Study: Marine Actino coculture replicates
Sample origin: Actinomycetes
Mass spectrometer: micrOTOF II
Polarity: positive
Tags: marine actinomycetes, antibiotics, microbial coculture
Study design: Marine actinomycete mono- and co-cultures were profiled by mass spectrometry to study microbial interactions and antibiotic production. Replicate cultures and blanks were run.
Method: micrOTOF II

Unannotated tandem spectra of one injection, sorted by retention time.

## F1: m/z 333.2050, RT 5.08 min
107.0821/35,
121.0915/24,
151.1173/31,
177.0862/34,
185.0819/34,
277.1000/28,
305.0957/25,
307.0848/34,
314.3026/24,
318.0533/88,
330.3280/54,
331.2157/100,
331.3255/29

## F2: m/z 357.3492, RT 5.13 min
84.0788/9,
86.0965/7,
95.0808/11,
102.0886/100,
103.0920/15,
116.0615/8,
151.0728/8,
226.2229/9,
288.1779/7,
296.2990/13,
340.3163/42,
341.3235/12,
342.3290/9,
357.3471/41

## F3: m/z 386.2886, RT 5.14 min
95.0891/11,
100.0375/24,
102.0867/49,
103.0887/17,
137.1080/17,
138.0932/11,
154.0841/16,
161.1251/18,
184.0886/13,
201.1273/100,
283.1235/11,
312.2974/19,
319.2391/29,
361.2447/13

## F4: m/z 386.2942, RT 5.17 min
100.0345/22,
102.0882/84,
110.0890/10,
112.0343/16,
138.0958/10,
154.0811/22,
161.1220/11,
165.0997/21,
168.1063/9,
201.1243/100,
202.1259/12,
312.2939/9,
319.2353/43,
320.2396/9

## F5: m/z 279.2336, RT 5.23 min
91.0500/27,
93.0638/37,
95.0829/100,
96.0895/14,
97.0719/17,
105.0657/16,
107.0786/20,
108.0408/10,
109.0989/25,
121.0966/17,
123.0834/13,
145.0999/12,
159.1180/11,
261.2145/10

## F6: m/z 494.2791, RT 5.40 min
177.0887/100,
178.0920/10,
184.0726/10,
207.0997/65,
208.1042/11,
239.1251/6,
253.1445/18,
283.1518/44,
284.1542/9,
298.1202/5,
369.1737/5,
445.2191/6,
491.2834/5,
492.4046/19

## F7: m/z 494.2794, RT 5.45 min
133.0827/30,
166.0850/31,
177.0886/100,
199.1211/27,
207.1037/52,
237.1122/31,
253.1387/29,
268.3101/33,
283.1479/93,
319.1843/29,
335.1964/29,
378.6536/27,
490.8171/33,
491.3191/35

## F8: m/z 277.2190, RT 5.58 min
91.0492/11,
93.0697/7,
95.0463/4,
105.0675/15,
107.0858/4,
109.1098/3,
119.0857/8,
121.0315/8,
149.0225/100,
149.1465/3,
150.0305/9,
167.0288/4,
277.2172/26

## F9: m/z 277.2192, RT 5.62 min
91.0518/8,
93.0654/12,
95.0464/6,
105.0686/13,
107.0792/4,
109.0623/4,
119.0823/4,
121.0328/8,
133.0956/4,
149.0223/100,
150.0242/6,
277.2166/25

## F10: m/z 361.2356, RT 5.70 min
106.0820/6,
119.0846/7,
121.0603/7,
129.0162/9,
129.0670/6,
171.1044/4,
301.2090/6,
325.3762/5,
340.3499/9,
341.3642/12,
358.3664/100,
359.1908/8,
359.3708/56,
361.2404/26

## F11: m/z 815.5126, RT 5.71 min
155.0647/1,
199.0894/2,
200.1015/1,
214.1178/1,
227.1292/1,
243.1284/1,
247.2079/1,
248.2082/1,
257.1350/1,
271.1512/1,
287.1450/1,
551.3057/1,
729.4043/1,
815.5156/100

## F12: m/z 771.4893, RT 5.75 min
170.0940/1,
171.0655/1,
177.0895/1,
199.0956/1,
207.0937/1,
214.1162/1,
230.1095/1,
247.2113/1,
271.1540/1,
287.1469/1,
315.1750/1,
331.1781/1,
419.2174/1,
771.4874/100

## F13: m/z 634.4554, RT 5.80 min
121.0651/19,
122.0635/8,
133.0881/16,
135.0797/14,
147.0805/13,
149.0976/11,
163.1102/7,
165.0882/8,
247.2092/100,
248.2114/26,
249.2242/6,
273.2231/12,
291.2352/94,
292.2357/25

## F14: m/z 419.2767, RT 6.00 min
90.0926/5,
135.1269/6,
147.1101/7,
177.0928/12,
207.1078/4,
219.1702/4,
293.1370/10,
339.0294/5,
340.3226/12,
381.3481/4,
399.3594/4,
416.3605/6,
417.3083/4,
419.2782/100

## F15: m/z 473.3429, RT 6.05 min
95.0846/1,
102.0875/2,
121.0641/3,
155.1012/1,
177.1101/2,
273.2188/4,
297.1736/1,
305.2493/2,
315.2180/3,
337.2176/1,
396.3223/1,
407.2297/2,
451.2239/2,
473.3442/100

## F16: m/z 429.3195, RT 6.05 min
166.0727/2,
177.0912/9,
207.0971/5,
253.1403/2,
261.0739/2,
283.1618/2,
311.3008/2,
324.3280/9,
325.3304/2,
337.1600/2,
369.1277/11,
370.1281/4,
391.1031/1,
429.3178/100

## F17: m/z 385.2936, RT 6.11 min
94.0495/3,
107.0425/3,
121.0671/3,
161.0663/4,
165.0625/3,
166.0750/8,
243.0604/4,
256.1309/5,
261.0666/6,
324.3286/3,
338.3917/3,
369.1270/70,
370.1347/9,
385.2968/100

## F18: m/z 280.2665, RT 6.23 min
91.0501/32,
93.0659/35,
95.0824/100,
100.0762/24,
105.0677/44,
107.0817/46,
109.1000/67,
119.0852/37,
121.0987/39,
123.1103/25,
133.1002/28,
147.1136/19,
245.2299/22,
263.2386/54

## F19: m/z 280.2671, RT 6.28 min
91.0502/21,
93.0671/31,
95.0809/100,
100.0761/15,
105.0692/14,
107.0844/23,
109.0981/46,
119.0842/19,
121.0965/22,
123.1106/14,
133.0976/28,
147.1150/16,
245.2248/24,
263.2385/46

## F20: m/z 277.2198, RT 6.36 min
91.0521/40,
93.0665/32,
95.0821/100,
97.0962/12,
105.0686/36,
107.0852/28,
109.0991/53,
111.0787/18,
114.0953/13,
119.0865/33,
121.0953/21,
123.1142/30,
133.0974/19,
263.2357/41

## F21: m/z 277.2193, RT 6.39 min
91.0501/21,
93.0646/58,
95.0823/100,
96.0878/13,
97.1004/13,
105.0683/19,
107.0829/21,
109.0999/64,
119.0875/18,
121.0968/18,
123.1103/27,
135.1126/19,
245.2258/12,
263.2389/23

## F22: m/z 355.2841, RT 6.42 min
95.0845/5,
100.0721/9,
105.0732/3,
209.1313/3,
282.2811/16,
303.1913/2,
308.2798/1,
317.1707/4,
352.2290/2,
355.2810/100

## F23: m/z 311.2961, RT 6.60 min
95.0808/9,
109.1032/17,
135.0395/44,
136.0510/11,
145.1116/6,
146.0731/11,
161.0941/100,
162.0974/7,
193.0871/5,
256.2664/32

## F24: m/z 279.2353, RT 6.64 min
91.0508/26,
93.0671/43,
95.0823/100,
105.0735/20,
107.0820/20,
109.0997/43,
121.0992/28,
123.1134/14,
129.0700/15,
131.0833/22,
147.1143/14,
149.0230/17,
166.0820/24,
187.1499/13

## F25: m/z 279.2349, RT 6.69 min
91.0524/20,
93.0663/26,
95.0820/100,
97.0631/33,
100.0759/19,
105.0651/19,
107.0807/26,
109.0999/56,
111.0811/20,
114.0939/15,
121.0976/28,
135.1128/21,
147.1125/17,
240.2690/25

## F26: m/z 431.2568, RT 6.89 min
91.0492/60,
93.0655/36,
95.0827/32,
105.0658/37,
109.0658/24,
119.0862/100,
123.0842/33,
137.0936/21,
147.0795/34,
151.0770/24,
165.0928/68,
263.0698/83,
264.0795/29,
429.2806/24

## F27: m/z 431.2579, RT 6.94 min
91.0507/38,
93.0663/9,
95.0817/32,
98.9827/18,
105.0677/100,
106.0722/9,
107.0845/12,
109.0641/31,
121.0635/16,
123.0786/30,
133.0641/25,
151.0746/65,
152.0816/7,
249.0539/61

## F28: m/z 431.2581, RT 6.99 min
91.0509/40,
95.0842/19,
98.9825/15,
103.0506/9,
105.0681/100,
106.0710/9,
109.0630/29,
121.0634/9,
123.0786/29,
133.0645/36,
137.0619/10,
151.0749/51,
169.0831/10,
249.0536/79

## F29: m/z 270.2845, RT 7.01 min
95.0784/7,
97.0839/6,
114.0856/10,
121.1003/8,
168.0894/7,
186.2194/19,
187.2337/4,
270.2881/100

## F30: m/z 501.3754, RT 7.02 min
163.0728/100,
164.0752/8,
177.0903/34,
178.0895/5,
179.1013/8,
207.0981/17,
209.1162/21,
239.1237/21,
240.1262/9,
283.1461/7,
363.2875/16,
393.2985/20,
394.3039/5,
499.3312/5

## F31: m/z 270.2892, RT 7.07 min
107.0755/35,
161.1278/30,
186.2224/100,
187.2283/32

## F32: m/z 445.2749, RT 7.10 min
91.0497/69,
93.0673/37,
105.0676/74,
107.0853/37,
119.0846/100,
123.0742/42,
133.1006/83,
137.0632/44,
147.0768/31,
165.0911/44,
179.1022/26,
263.0699/68,
277.0869/95,
310.3087/34

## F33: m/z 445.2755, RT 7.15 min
91.0500/42,
93.0660/35,
98.9814/14,
105.0653/20,
109.0981/12,
117.0679/13,
119.0843/100,
120.0881/14,
123.0723/20,
137.0938/22,
147.0791/30,
165.0909/51,
263.0701/98,
264.0713/12

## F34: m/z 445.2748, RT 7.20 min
91.0524/46,
93.0668/28,
95.0795/17,
98.9815/14,
105.0684/32,
109.0932/19,
119.0843/100,
123.0706/17,
137.0944/20,
147.0808/25,
151.0750/11,
165.0914/51,
263.0692/98,
264.0753/13

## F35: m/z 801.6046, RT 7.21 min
91.0507/7,
93.0667/8,
105.0677/7,
109.0652/5,
119.0842/21,
123.0735/7,
137.0935/5,
147.0792/10,
151.0758/9,
165.0909/22,
249.0540/22,
263.0699/100,
264.0741/12,
281.0799/4

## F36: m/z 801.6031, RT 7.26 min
91.0491/4,
95.0832/4,
105.0684/23,
107.0841/8,
109.0651/9,
123.0764/9,
133.0654/11,
151.0739/41,
152.0794/4,
177.0878/3,
249.0541/100,
250.0605/11,
263.0704/7,
267.0622/6

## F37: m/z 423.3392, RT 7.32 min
102.0906/5,
105.0668/3,
109.0966/3,
123.1111/2,
143.0908/2,
283.2697/23,
284.2758/4,
288.1703/3,
340.3265/44,
341.3250/17,
342.3323/2,
420.2504/3,
421.3289/4,
423.3367/100

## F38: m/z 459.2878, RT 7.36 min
91.0507/38,
93.0641/27,
98.9826/16,
105.0675/64,
107.0836/50,
109.0650/12,
119.0768/17,
133.1001/100,
137.0586/59,
151.1075/11,
161.0948/30,
179.1065/42,
277.0848/99,
278.0925/23

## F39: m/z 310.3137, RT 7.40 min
93.0663/51,
95.0820/47,
97.0922/56,
100.0747/38,
107.0833/63,
109.0996/55,
111.0788/41,
114.0891/51,
121.0998/63,
135.1163/48,
268.2996/60,
275.2759/53,
293.2848/62,
310.3121/100

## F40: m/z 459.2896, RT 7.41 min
91.0510/61,
93.0657/48,
105.0674/51,
107.0816/20,
109.0956/20,
117.0683/16,
119.0838/100,
121.0934/15,
123.0697/22,
133.0999/31,
147.0790/39,
165.0906/52,
263.0703/88,
277.0844/45

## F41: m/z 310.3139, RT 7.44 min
93.0658/37,
95.0812/39,
97.0972/52,
100.0747/30,
107.0837/66,
109.1003/31,
114.0907/32,
121.0973/48,
125.0924/35,
135.1135/28,
268.3052/58,
275.2752/54,
293.2843/49,
310.3105/100

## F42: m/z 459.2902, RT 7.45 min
91.0505/47,
93.0672/30,
98.9813/15,
105.0673/18,
109.0978/13,
117.0687/13,
119.0842/98,
120.0890/10,
123.0688/11,
137.0936/15,
147.0794/31,
165.0910/53,
263.0691/100,
264.0738/12

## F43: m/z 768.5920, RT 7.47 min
91.0522/10,
93.0658/15,
100.0760/7,
109.0982/9,
119.0851/34,
123.0767/9,
147.0769/12,
165.0911/32,
263.0696/100,
264.0728/13,
275.2740/7,
293.2881/8,
310.3133/25,
311.3209/7

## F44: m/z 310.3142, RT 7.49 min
93.0663/27,
95.0818/30,
97.0957/31,
100.0738/17,
107.0841/21,
109.0989/27,
111.0844/29,
114.0880/27,
135.1180/26,
256.2664/40,
268.2960/43,
275.2762/45,
293.2872/37,
310.3112/100

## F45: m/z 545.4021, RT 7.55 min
177.0884/100,
178.0893/6,
207.0992/25,
208.1078/3,
223.1350/3,
253.1415/15,
283.1515/7,
329.1927/10,
437.3254/4,
543.4163/7

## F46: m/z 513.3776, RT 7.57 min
105.0714/3,
137.0616/8,
177.0945/10,
256.2640/25,
257.2758/4,
277.0964/4,
283.2657/14,
284.2650/8,
377.3025/3,
409.2397/3,
510.3678/4,
511.3950/100,
513.3843/11

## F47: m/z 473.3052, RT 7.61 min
91.0513/41,
93.0672/21,
98.9814/11,
105.0679/53,
107.0835/36,
109.0683/15,
123.0441/11,
133.0995/89,
134.1028/13,
137.0595/61,
161.0980/16,
179.1066/26,
277.0847/100,
278.0908/13

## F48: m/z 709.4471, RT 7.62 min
105.0657/31,
119.0834/35,
133.1000/100,
143.0848/29,
145.0993/52,
157.1011/80,
158.1096/33,
171.1179/45,
173.1332/40,
184.1266/37,
195.1171/47,
199.1490/43,
209.1355/59,
221.1314/31

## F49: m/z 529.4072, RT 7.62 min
123.0387/8,
133.0975/29,
137.0565/10,
163.0733/100,
164.0704/8,
177.0869/42,
179.1047/11,
207.1000/13,
209.1145/14,
239.1248/13,
277.0863/42,
283.1512/8,
283.2638/17,
421.3302/26

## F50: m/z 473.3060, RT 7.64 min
91.0506/24,
93.0659/20,
98.9820/12,
105.0678/45,
107.0824/22,
109.0646/8,
123.0457/8,
133.0992/81,
137.0584/31,
161.0938/14,
179.0099/8,
179.1073/26,
277.0847/100,
278.0885/16

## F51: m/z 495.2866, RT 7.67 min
95.0907/23,
119.0797/17,
125.0884/21,
163.0711/35,
219.0690/20,
253.2533/46,
285.0567/34,
299.0685/79,
337.2235/23,
461.3605/18,
477.3323/33,
491.2955/17,
492.3806/24,
493.3324/100

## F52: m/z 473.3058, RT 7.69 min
91.0518/34,
93.0663/32,
98.9810/16,
105.0679/29,
107.0812/10,
117.0663/10,
119.0841/77,
120.0892/10,
133.0988/23,
137.0925/25,
147.0781/21,
165.0898/47,
263.0679/100,
277.0854/47

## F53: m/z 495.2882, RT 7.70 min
98.0549/10,
133.0971/14,
134.0990/11,
194.1106/11,
210.1770/14,
223.1263/32,
253.2387/81,
281.2704/14,
285.0430/22,
299.0627/22,
367.2010/11,
372.7966/11,
461.3384/19,
493.3319/100

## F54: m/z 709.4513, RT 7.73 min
119.0838/32,
133.0996/100,
143.0838/25,
145.0996/38,
157.1000/69,
158.1095/26,
171.1152/28,
173.1302/24,
197.1324/17,
207.1155/17,
209.1307/31,
221.1325/31,
223.1486/24,
263.1765/19

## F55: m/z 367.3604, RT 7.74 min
93.0647/81,
95.0816/100,
97.0652/73,
107.0844/99,
109.1005/74,
111.0761/34,
121.0981/73,
125.0962/34,
135.1160/61,
149.1318/42,
153.1307/27,
163.1529/40,
331.3350/54,
365.3015/70

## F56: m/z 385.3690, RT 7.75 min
93.0675/64,
95.0826/93,
97.0848/45,
107.0843/95,
109.0981/76,
111.0816/41,
121.0999/100,
123.1153/32,
125.0973/23,
135.1146/88,
149.1285/53,
247.2406/23,
331.3374/97,
349.3470/56

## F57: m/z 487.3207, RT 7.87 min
91.0489/22,
93.0679/15,
98.9796/16,
105.0666/33,
107.0847/18,
123.0477/10,
133.1002/71,
137.0606/31,
161.0961/18,
179.1070/25,
263.0660/21,
277.0837/100,
278.0892/11,
288.0853/12

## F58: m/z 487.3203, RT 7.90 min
91.0481/18,
105.0698/35,
107.0823/29,
119.0838/23,
133.0963/80,
143.0801/18,
161.0963/21,
179.1073/17,
263.0749/23,
277.0843/100,
278.0920/16,
288.0883/16,
377.1878/20,
484.3376/20

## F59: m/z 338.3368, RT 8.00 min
93.0671/48,
95.0822/59,
97.0931/56,
100.0740/49,
107.0844/62,
109.0998/46,
111.0820/49,
114.0910/38,
121.1004/65,
135.1155/44,
296.3293/50,
303.3063/99,
321.3163/100,
322.3195/27

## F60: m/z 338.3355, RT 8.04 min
93.0666/41,
95.0826/53,
97.0946/45,
100.0739/47,
107.0838/61,
109.0991/42,
111.0828/35,
114.0908/44,
121.1003/49,
135.1160/35,
296.3327/40,
303.3071/100,
304.3104/24,
321.3180/85
